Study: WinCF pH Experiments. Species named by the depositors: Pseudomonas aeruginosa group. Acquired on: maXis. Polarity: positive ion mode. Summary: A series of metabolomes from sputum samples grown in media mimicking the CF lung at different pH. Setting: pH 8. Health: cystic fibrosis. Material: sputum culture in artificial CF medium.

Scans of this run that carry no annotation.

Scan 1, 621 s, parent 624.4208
• 135.1149 = 12
• 173.1471 = 13
• 176.0678 = 12
• 183.7971 = 13
• 222.1081 = 18
• 231.2022 = 16
• 254.2779 = 30
• 262.2556 = 12
• 264.2661 = 32
• 265.2675 = 14
• 265.2807 = 17
• 268.2947 = 13
• 277.2190 = 20
• 282.2790 = 13
• 282.3204 = 18
• 294.2577 = 12
• 296.3193 = 13
• 314.2808 = 12
• 339.2835 = 14
• 339.3400 = 14
• 351.2502 = 18
• 363.3484 = 12
• 366.8693 = 12
• 464.2221 = 12
• 495.2673 = 100
• 496.2637 = 30
• 497.2703 = 18
• 551.3325 = 77
• 552.3312 = 13
• 553.3356 = 17
• 591.5078 = 12
• 607.3928 = 29
• 608.5591 = 12
• 622.0347 = 29
• 622.6365 = 14
• 622.6891 = 18

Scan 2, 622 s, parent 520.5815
• 121.0638 = 12
• 165.1738 = 14
• 172.8692 = 14
• 200.1944 = 12
• 242.2904 = 12
• 254.2825 = 19
• 255.2883 = 12
• 256.2651 = 15
• 262.2557 = 17
• 263.2578 = 14
• 264.2678 = 14
• 270.2760 = 22
• 270.3127 = 13
• 277.2823 = 12
• 282.3125 = 13
• 290.8870 = 16
• 306.1934 = 20
• 322.3434 = 24
• 382.3714 = 21
• 406.3414 = 14
• 406.9146 = 12
• 424.4174 = 15
• 458.4585 = 13
• 464.5176 = 14
• 477.3310 = 13
• 481.4348 = 25
• 482.5140 = 17
• 485.3334 = 14
• 502.4953 = 23
• 502.5232 = 16
• 506.5578 = 12
• 517.3705 = 19
• 517.5323 = 14
• 517.9313 = 13
• 518.5400 = 36
• 520.5764 = 100

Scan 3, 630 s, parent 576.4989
• 95.0912 = 11
• 98.1036 = 13
• 113.0614 = 13
• 122.0710 = 11
• 135.0025 = 16
• 150.0252 = 12
• 168.1007 = 11
• 252.1911 = 11
• 256.2617 = 20
• 263.2411 = 11
• 264.2742 = 17
• 266.2425 = 13
• 270.2665 = 12
• 281.1613 = 11
• 282.3079 = 17
• 284.2944 = 24
• 296.1925 = 12
• 296.3404 = 16
• 301.1393 = 12
• 304.3003 = 12
• 323.3058 = 13
• 334.3098 = 12
• 370.3405 = 12
• 377.3662 = 13
• 499.1108 = 13
• 515.4650 = 12
• 518.3257 = 11
• 520.5874 = 40
• 532.5552 = 12
• 538.5030 = 11
• 538.5948 = 17
• 558.5721 = 12
• 573.4490 = 12
• 574.4662 = 18
• 574.6083 = 19
• 576.5016 = 100

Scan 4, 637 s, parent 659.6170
• 123.1303 = 17
• 149.1186 = 17
• 149.1478 = 14
• 166.1567 = 17
• 177.1858 = 18
• 191.2044 = 16
• 195.1582 = 22
• 201.1830 = 18
• 205.1322 = 20
• 207.2021 = 17
• 245.2610 = 15
• 247.2450 = 16
• 263.2674 = 20
• 264.3037 = 40
• 305.2739 = 17
• 319.2805 = 19
• 320.2635 = 18
• 330.2877 = 20
• 339.3437 = 19
• 341.3508 = 15
• 376.3082 = 14
• 475.5631 = 14
• 476.4739 = 15
• 510.6111 = 15
• 521.5532 = 14
• 571.5651 = 16
• 575.5977 = 22
• 576.5996 = 26
• 585.5365 = 16
• 599.6672 = 16
• 617.6209 = 20
• 633.5461 = 15
• 644.6725 = 36
• 656.5731 = 14
• 657.5944 = 52
• 659.6091 = 100

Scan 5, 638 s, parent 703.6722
• 96.0599 = 7
• 113.1207 = 6
• 113.1503 = 7
• 121.1203 = 5
• 165.1997 = 6
• 181.7797 = 5
• 184.0979 = 100
• 193.2163 = 5
• 217.2241 = 6
• 224.1787 = 5
• 224.2320 = 6
• 225.2605 = 5
• 265.2823 = 5
• 285.0415 = 5
• 305.3329 = 5
• 333.3185 = 5
• 334.2918 = 5
• 336.2939 = 5
• 339.3469 = 8
• 355.1128 = 5
• 364.3349 = 7
• 371.1512 = 5
• 394.4535 = 6
• 419.2996 = 5
• 447.4700 = 6
• 533.5982 = 5
• 562.6074 = 5
• 564.6191 = 6
• 565.5896 = 14
• 606.6611 = 5
• 607.6328 = 5
• 641.9045 = 6
• 655.7227 = 5
• 700.7271 = 8
• 701.5291 = 11
• 701.7001 = 9

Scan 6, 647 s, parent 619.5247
• 81.8981 = 11
• 124.1139 = 9
• 133.0862 = 10
• 140.0686 = 11
• 161.0736 = 13
• 165.1036 = 10
• 181.1539 = 12
• 210.7672 = 11
• 221.1332 = 10
• 231.0558 = 10
• 241.2608 = 10
• 253.2657 = 11
• 254.2783 = 21
• 256.2734 = 9
• 264.2743 = 10
• 268.2997 = 14
• 269.2513 = 9
• 275.2005 = 10
• 282.3112 = 22
• 321.1611 = 9
• 365.3117 = 10
• 369.1513 = 9
• 378.2079 = 12
• 425.4653 = 10
• 431.3817 = 9
• 453.4684 = 9
• 510.5596 = 9
• 520.6075 = 10
• 540.0045 = 9
• 554.7153 = 10
• 557.5138 = 11
• 575.8731 = 11
• 616.5500 = 12
• 617.4742 = 24
• 617.5610 = 23
• 619.5255 = 100

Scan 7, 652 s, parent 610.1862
• 115.0842 = 8
• 149.0453 = 16
• 167.0582 = 8
• 168.0518 = 7
• 191.0741 = 6
• 221.0851 = 17
• 239.0917 = 18
• 240.0908 = 9
• 266.9977 = 8
• 268.3000 = 14
• 269.2969 = 8
• 281.0545 = 12
• 282.3175 = 27
• 283.0519 = 6
• 283.3187 = 8
• 284.3008 = 7
• 285.0104 = 16
• 286.3184 = 7
• 299.0623 = 30
• 300.0641 = 6
• 301.0660 = 8
• 311.2624 = 6
• 313.2613 = 7
• 344.9768 = 8
• 355.0707 = 100
• 356.0712 = 42
• 357.0705 = 13
• 373.0747 = 8
• 400.9951 = 8
• 415.0330 = 8
• 417.0629 = 7
• 489.0555 = 8
• 491.0442 = 8
• 521.5754 = 6
• 552.5829 = 6
• 574.4773 = 6

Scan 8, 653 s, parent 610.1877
• 97.1020 = 9
• 147.0614 = 10
• 149.0473 = 9
• 167.0559 = 20
• 221.0843 = 23
• 222.0792 = 12
• 239.0960 = 56
• 241.0878 = 8
• 242.1039 = 8
• 256.9065 = 9
• 266.9980 = 15
• 268.2986 = 19
• 269.3002 = 11
• 281.0537 = 11
• 282.3165 = 37
• 283.3235 = 13
• 285.0123 = 28
• 299.0635 = 40
• 300.0655 = 12
• 301.0632 = 8
• 344.9785 = 19
• 355.0728 = 100
• 356.0747 = 43
• 357.0698 = 29
• 359.0383 = 10
• 371.1007 = 12
• 373.0863 = 8
• 374.0692 = 8
• 401.9888 = 8
• 415.0420 = 20
• 416.0418 = 14
• 418.9995 = 10
• 483.5352 = 9
• 510.5771 = 9
• 520.5979 = 15
• 607.5570 = 9

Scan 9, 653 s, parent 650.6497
• 252.2674 = 10
• 264.2027 = 6
• 264.2695 = 100
• 265.2698 = 23
• 282.2791 = 21
• 283.2814 = 9
• 292.3048 = 6
• 632.6415 = 6

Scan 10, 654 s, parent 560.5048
• 122.0751 = 13
• 128.0634 = 14
• 136.1084 = 15
• 137.0730 = 14
• 153.0985 = 10
• 166.1038 = 11
• 166.1269 = 10
• 167.0736 = 11
• 175.0151 = 10
• 176.0791 = 11
• 179.1547 = 11
• 193.0635 = 12
• 196.1108 = 10
• 220.1080 = 18
• 237.1161 = 12
• 267.2679 = 10
• 268.2958 = 11
• 271.2898 = 13
• 325.3195 = 13
• 335.2147 = 10
• 351.2180 = 13
• 361.3029 = 11
• 379.2367 = 9
• 397.4187 = 9
• 433.3905 = 11
• 496.4533 = 13
• 503.4624 = 10
• 507.0632 = 10
• 510.5835 = 11
• 517.4244 = 9
• 519.4657 = 12
• 542.4764 = 10
• 557.5873 = 21
• 558.4987 = 21
• 558.5815 = 15
• 560.5046 = 100

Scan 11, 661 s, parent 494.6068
• 95.0975 = 6
• 102.1038 = 4
• 125.1122 = 7
• 187.8549 = 6
• 198.2532 = 9
• 204.7888 = 5
• 207.2483 = 7
• 226.2885 = 7
• 242.2857 = 7
• 255.3157 = 8
• 256.3173 = 7
• 272.3364 = 6
• 282.2838 = 5
• 286.3598 = 5
• 296.3387 = 5
• 371.2448 = 7
• 390.4781 = 8
• 404.9478 = 5
• 445.4399 = 4
• 458.5156 = 7
• 477.8840 = 4
• 491.3581 = 5
• 492.2045 = 3
• 492.3589 = 7
• 492.4051 = 7
• 494.6042 = 100

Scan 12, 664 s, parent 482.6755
• 119.1178 = 3
• 132.1239 = 3
• 151.1549 = 2
• 177.8873 = 2
• 189.2118 = 3
• 225.2044 = 2
• 245.2322 = 2
• 308.9572 = 3
• 323.8333 = 2
• 340.3966 = 2
• 392.3445 = 2
• 415.4438 = 2
• 441.7698 = 3
• 464.6562 = 15
• 465.6598 = 5
• 480.6545 = 2
• 480.6879 = 5
• 480.7962 = 2
• 482.6750 = 100

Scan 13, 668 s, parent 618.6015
• 70.0770 = 14
• 109.0978 = 17
• 123.0945 = 20
• 124.0883 = 43
• 125.0892 = 15
• 127.0577 = 17
• 163.1125 = 15
• 166.1014 = 14
• 252.1686 = 17
• 254.3006 = 14
• 262.2516 = 16
• 264.2689 = 13
• 272.1910 = 13
• 275.0121 = 14
• 282.2552 = 17
• 307.2161 = 19
• 314.3189 = 13
• 328.1053 = 19
• 332.1648 = 18
• 348.2704 = 14
• 395.2306 = 18
• 414.3943 = 16
• 442.4087 = 14
• 458.3242 = 15
• 478.0304 = 16
• 478.3521 = 17
• 479.3786 = 14
• 492.5613 = 14
• 509.0668 = 16
• 510.5479 = 20
• 557.4880 = 23
• 560.5009 = 37
• 560.5614 = 13
• 561.5049 = 20
• 615.5329 = 17
• 618.5991 = 100

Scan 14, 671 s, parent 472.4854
• 97.0987 = 11
• 119.0833 = 8
• 123.0903 = 10
• 165.0939 = 9
• 193.1853 = 11
• 197.1479 = 12
• 227.2516 = 11
• 234.0834 = 9
• 237.9003 = 12
• 239.2482 = 7
• 244.1027 = 12
• 244.2580 = 10
• 245.2594 = 11
• 246.2721 = 8
• 272.3022 = 9
• 287.1718 = 8
• 305.2362 = 7
• 307.3130 = 8
• 321.2420 = 9
• 341.1981 = 10
• 358.3383 = 10
• 359.0913 = 11
• 383.4512 = 10
• 399.3179 = 11
• 409.3582 = 9
• 420.2279 = 11
• 427.3315 = 10
• 429.3267 = 8
• 436.4027 = 8
• 469.5336 = 19
• 470.0866 = 12
• 470.2332 = 8
• 470.3756 = 78
• 470.4391 = 18
• 470.5263 = 9
• 472.4814 = 100

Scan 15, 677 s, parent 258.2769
• 76.9872 = 5
• 93.0577 = 6
• 118.0615 = 5
• 123.1143 = 6
• 124.0867 = 5
• 133.0557 = 14
• 135.1134 = 5
• 144.0858 = 5
• 146.0574 = 9
• 147.0686 = 14
• 147.0889 = 6
• 152.0454 = 6
• 158.0626 = 6
• 159.0484 = 6
• 160.0678 = 5
• 161.0854 = 5
• 162.0809 = 5
• 164.0761 = 8
• 174.0502 = 6
• 174.1012 = 5
• 175.0613 = 100
• 176.0651 = 21
• 176.1015 = 5
• 176.1176 = 5
• 185.0450 = 4
• 186.0486 = 9
• 188.0720 = 32
• 189.0760 = 4
• 204.0903 = 6
• 216.1328 = 5
• 217.1188 = 6
• 230.1220 = 5

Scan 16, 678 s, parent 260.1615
• 104.0528 = 5
• 107.0486 = 5
• 117.0531 = 5
• 120.0462 = 4
• 130.0701 = 6
• 133.0491 = 4
• 135.0629 = 4
• 146.0597 = 9
• 147.0667 = 15
• 148.0720 = 4
• 161.0429 = 5
• 162.0548 = 6
• 174.0983 = 4
• 175.0602 = 100
• 176.0635 = 20
• 186.0484 = 7
• 188.0208 = 5
• 188.0656 = 20
• 189.0751 = 18
• 200.1026 = 7
• 202.0779 = 4
• 260.1618 = 93

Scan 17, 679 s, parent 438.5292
• 114.1088 = 4
• 125.0977 = 6
• 165.1115 = 4
• 176.0826 = 4
• 177.1288 = 3
• 186.2031 = 4
• 193.1403 = 4
• 200.2297 = 10
• 214.2487 = 11
• 231.2415 = 3
• 233.0012 = 5
• 242.2826 = 12
• 246.1445 = 4
• 249.1508 = 3
• 254.3202 = 4
• 263.2227 = 3
• 265.1419 = 5
• 265.2196 = 4
• 267.1396 = 5
• 270.3136 = 4
• 271.3114 = 3
• 284.3291 = 3
• 286.3471 = 4
• 289.2271 = 4
• 319.2314 = 4
• 326.3781 = 3
• 346.2259 = 5
• 354.1008 = 4
• 361.2892 = 4
• 381.2048 = 4
• 395.4794 = 3
• 405.4404 = 4
• 438.5306 = 100

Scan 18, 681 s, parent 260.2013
• 59.9528 = 5
• 104.0644 = 7
• 106.0830 = 6
• 114.1404 = 4
• 120.0947 = 4
• 130.0840 = 5
• 131.1112 = 5
• 133.0685 = 7
• 134.0788 = 5
• 136.1063 = 5
• 142.0820 = 4
• 142.9673 = 5
• 146.0797 = 8
• 147.0875 = 6
• 148.0845 = 4
• 148.1015 = 5
• 149.0683 = 4
• 158.0809 = 5
• 158.1813 = 7
• 160.1028 = 4
• 161.0672 = 5
• 162.0793 = 9
• 174.0753 = 6
• 175.0874 = 100
• 175.1186 = 14
• 176.0894 = 18
• 176.1640 = 4
• 177.0993 = 9
• 188.1002 = 13
• 189.1043 = 10
• 190.1153 = 5
• 200.1311 = 5
• 202.1142 = 4
• 230.1510 = 5
• 260.2001 = 64

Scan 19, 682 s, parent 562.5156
• 133.0817 = 13
• 138.1415 = 14
• 150.0723 = 12
• 151.1432 = 13
• 165.1251 = 10
• 177.1314 = 14
• 208.1265 = 16
• 216.1164 = 11
• 224.0962 = 12
• 254.2918 = 11
• 264.3164 = 12
• 268.2966 = 10
• 277.2356 = 13
• 281.8018 = 12
• 282.3184 = 20
• 284.2945 = 17
• 285.3097 = 10
• 287.3076 = 14
• 293.1830 = 15
• 309.2721 = 11
• 311.3205 = 11
• 363.1987 = 12
• 387.1828 = 13
• 500.2382 = 11
• 510.5788 = 11
• 518.5371 = 10
• 520.6032 = 11
• 522.5342 = 12
• 528.5065 = 10
• 559.3611 = 10
• 559.4955 = 16
• 559.5513 = 13
• 559.6053 = 12
• 560.4199 = 16
• 560.5192 = 12
• 562.5151 = 100

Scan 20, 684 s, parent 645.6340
• 111.1338 = 16
• 124.0521 = 12
• 124.1033 = 18
• 133.1032 = 13
• 205.1503 = 16
• 206.2137 = 13
• 227.0516 = 13
• 264.3018 = 29
• 267.3236 = 16
• 282.3173 = 13
• 297.3039 = 11
• 311.2322 = 11
• 320.3069 = 11
• 327.1599 = 11
• 335.3256 = 12
• 339.3235 = 13
• 339.3564 = 15
• 347.3325 = 14
• 358.4065 = 10
• 361.3267 = 12
• 377.2660 = 11
• 505.5264 = 10
• 510.6526 = 12
• 546.0419 = 12
• 575.5893 = 11
• 579.6503 = 10
• 580.6893 = 12
• 586.7408 = 11
• 597.6835 = 10
• 607.5605 = 10
• 627.7416 = 10
• 630.7231 = 14
• 643.5437 = 11
• 643.6514 = 15
• 643.6926 = 18
• 645.6293 = 100

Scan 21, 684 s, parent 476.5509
• 124.1053 = 14
• 163.0177 = 13
• 170.9963 = 13
• 181.0679 = 11
• 205.1702 = 13
• 205.2243 = 13
• 207.1167 = 12
• 222.0502 = 16
• 222.0857 = 7
• 235.1290 = 12
• 252.2720 = 10
• 256.2915 = 14
• 261.1131 = 8
• 273.3309 = 11
• 295.0767 = 14
• 343.2677 = 13
• 363.3687 = 13
• 365.2963 = 14
• 368.8001 = 11
• 374.3987 = 10
• 404.1626 = 8
• 411.7552 = 10
• 415.3045 = 9
• 427.3743 = 9
• 429.2709 = 8
• 429.4429 = 13
• 430.3919 = 14
• 435.7699 = 9
• 449.5296 = 11
• 473.4595 = 14
• 473.5606 = 13
• 473.7580 = 12
• 474.4084 = 11
• 474.5638 = 7
• 474.9703 = 8
• 476.5526 = 100

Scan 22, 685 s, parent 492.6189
• 124.1050 = 34
• 129.9001 = 28
• 149.1574 = 35
• 157.0624 = 27
• 168.0505 = 30
• 180.2151 = 35
• 187.1197 = 30
• 209.2186 = 38
• 210.2607 = 26
• 238.2847 = 37
• 240.2980 = 29
• 240.7243 = 27
• 242.2813 = 40
• 252.3039 = 74
• 254.3140 = 41
• 258.2710 = 26
• 258.3157 = 26
• 268.3368 = 100
• 293.2451 = 27
• 315.2034 = 34
• 333.3365 = 48
• 353.3430 = 29
• 445.2859 = 26
• 448.5133 = 29
• 452.9616 = 48
• 457.3894 = 29
• 463.5594 = 28
• 476.5693 = 26
• 478.6762 = 26
• 490.4572 = 34
• 490.5044 = 31
• 490.5894 = 99

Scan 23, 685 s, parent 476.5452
• 124.1027 = 6
• 151.0938 = 5
• 163.1696 = 12
• 175.1751 = 7
• 178.1581 = 6
• 198.2556 = 7
• 232.1779 = 7
• 252.2619 = 5
• 254.3215 = 9
• 256.3068 = 7
• 264.3152 = 6
• 266.3195 = 8
• 297.2757 = 9
• 317.8524 = 6
• 339.3849 = 9
• 359.2905 = 5
• 377.2187 = 6
• 397.3645 = 11
• 407.1845 = 7
• 417.3599 = 6
• 417.4005 = 5
• 428.0762 = 5
• 428.4629 = 5
• 429.3917 = 6
• 431.9346 = 8
• 433.3694 = 10
• 436.6781 = 7
• 448.5386 = 5
• 450.2284 = 8
• 460.5622 = 6
• 473.4973 = 7
• 473.5560 = 12
• 474.5596 = 13
• 474.7785 = 5
• 476.5506 = 100

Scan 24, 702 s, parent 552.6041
• 95.0825 = 9
• 125.1326 = 9
• 133.0887 = 9
• 136.1180 = 9
• 198.2205 = 9
• 226.2487 = 10
• 242.2843 = 9
• 252.2684 = 12
• 254.2800 = 43
• 256.2647 = 12
• 264.2686 = 30
• 265.2628 = 12
• 267.2852 = 9
• 268.2991 = 14
• 269.2974 = 14
• 270.3154 = 11
• 282.3144 = 100
• 283.3184 = 29
• 284.2946 = 15
• 297.2213 = 12
• 297.2715 = 9
• 300.3434 = 9
• 314.3444 = 9
• 460.8514 = 10
• 461.4448 = 9
• 464.5165 = 23
• 482.5182 = 11
• 492.5511 = 27
• 493.5509 = 27
• 506.5797 = 12
• 511.5553 = 20
• 520.5740 = 10
• 534.5582 = 11
• 550.5826 = 13
• 550.6365 = 18
• 552.6025 = 17

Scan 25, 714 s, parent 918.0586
• 135.0076 = 5
• 163.0252 = 8
• 186.9560 = 6
• 237.2061 = 5
• 238.0948 = 7
• 250.0188 = 6
• 260.1961 = 6
• 264.2772 = 5
• 277.2275 = 7
• 281.1968 = 7
• 295.8804 = 6
• 359.0862 = 7
• 365.1992 = 5
• 416.2001 = 7
• 419.4304 = 6
• 454.5164 = 6
• 464.5245 = 6
• 465.2102 = 5
• 466.4501 = 7
• 466.5627 = 100
• 466.6818 = 6
• 467.5682 = 72
• 468.4984 = 6
• 468.5637 = 11
• 470.0332 = 5
• 470.7963 = 6
• 470.9646 = 6
• 522.6252 = 6
• 603.5556 = 8
• 650.6229 = 6
• 688.6118 = 6
• 784.6702 = 6
• 795.7397 = 6
• 853.7598 = 6
• 914.8515 = 6
• 915.7999 = 9

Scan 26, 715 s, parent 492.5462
• 109.0985 = 6
• 124.0904 = 6
• 184.0626 = 5
• 184.9752 = 5
• 186.1504 = 5
• 191.1410 = 5
• 214.2497 = 5
• 228.2298 = 5
• 242.2463 = 5
• 242.2858 = 6
• 243.2790 = 5
• 247.1622 = 5
• 254.2770 = 12
• 256.2634 = 6
• 258.2757 = 5
• 266.2680 = 5
• 268.2910 = 9
• 270.2855 = 5
• 270.3067 = 7
• 282.3018 = 8
• 286.3090 = 10
• 321.3457 = 5
• 351.1059 = 5
• 378.9846 = 5
• 382.8836 = 6
• 383.2493 = 5
• 433.7827 = 5
• 436.4813 = 6
• 447.1529 = 6
• 452.4852 = 23
• 453.4335 = 6
• 453.4796 = 23
• 468.2014 = 5
• 478.5337 = 11
• 490.3270 = 9
• 492.5470 = 100

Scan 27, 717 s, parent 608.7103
• 95.0950 = 11
• 97.1099 = 12
• 115.0927 = 11
• 171.0279 = 13
• 171.2021 = 12
• 206.9871 = 13
• 239.2445 = 11
• 240.1770 = 10
• 245.1905 = 10
• 270.3211 = 11
• 276.1344 = 9
• 282.2918 = 11
• 282.3329 = 100
• 283.3373 = 27
• 284.3140 = 15
• 287.1527 = 9
• 326.3453 = 9
• 333.3563 = 12
• 351.3254 = 9
• 366.4252 = 9
• 383.3086 = 9
• 406.4219 = 9
• 450.5406 = 11
• 454.5406 = 11
• 492.7129 = 10
• 507.5964 = 10
• 510.5835 = 13
• 520.4587 = 10
• 520.6227 = 35
• 521.6181 = 9
• 538.6147 = 13
• 555.6168 = 17
• 590.6863 = 13
• 606.6342 = 11
• 606.6747 = 10
• 608.7140 = 27

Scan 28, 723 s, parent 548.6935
• 83.9710 = 44
• 111.1453 = 46
• 113.1262 = 49
• 124.1227 = 49
• 135.1573 = 43
• 166.1445 = 52
• 177.2005 = 42
• 207.0858 = 47
• 236.2994 = 50
• 252.2033 = 53
• 281.7487 = 54
• 344.3223 = 47
• 359.2817 = 46
• 386.3978 = 46
• 472.5229 = 44
• 492.6848 = 77
• 492.7032 = 78
• 492.7706 = 48
• 493.6944 = 100
• 503.5745 = 52
• 510.7062 = 72
• 530.6829 = 46
• 532.6945 = 44
• 545.7202 = 68
• 546.7167 = 51
• 546.7536 = 80

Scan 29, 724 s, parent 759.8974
• 124.1196 = 10
• 129.9867 = 16
• 166.2035 = 11
• 181.0799 = 11
• 184.1247 = 100
• 185.1223 = 22
• 195.1971 = 17
• 196.9174 = 19
• 198.1776 = 11
• 339.3932 = 12
• 345.0605 = 10
• 345.3819 = 14
• 359.1272 = 13
• 361.3534 = 11
• 480.6856 = 10
• 481.6835 = 12
• 482.6661 = 19
• 482.7122 = 15
• 507.7052 = 14
• 510.6993 = 14
• 522.7445 = 15
• 538.7567 = 10
• 552.6796 = 11
• 558.6735 = 11
• 588.6930 = 16
• 589.6816 = 11
• 590.7162 = 10
• 623.7617 = 11
• 693.7310 = 11
• 694.7469 = 10
• 699.8401 = 13
• 714.8099 = 10
• 756.7142 = 12
• 756.8729 = 10
• 757.6848 = 12
• 757.8504 = 25

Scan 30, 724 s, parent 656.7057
• 117.0980 = 10
• 124.1142 = 7
• 162.1614 = 8
• 163.1198 = 8
• 178.1576 = 11
• 191.1636 = 12
• 208.2037 = 9
• 223.9554 = 9
• 263.2882 = 8
• 297.3699 = 11
• 328.3839 = 8
• 329.1841 = 11
• 331.4062 = 7
• 350.3404 = 11
• 362.3643 = 9
• 371.1552 = 9
• 386.1723 = 11
• 393.3351 = 7
• 451.4002 = 10
• 461.4192 = 13
• 482.6865 = 8
• 510.6989 = 8
• 579.2980 = 9
• 588.2949 = 9
• 588.6979 = 100
• 589.7034 = 32
• 590.7061 = 17
• 609.6537 = 8
• 614.5822 = 7
• 617.6862 = 8
• 624.6974 = 9
• 652.6858 = 8
• 653.5444 = 7
• 653.7833 = 9
• 653.8392 = 8
• 654.8696 = 11
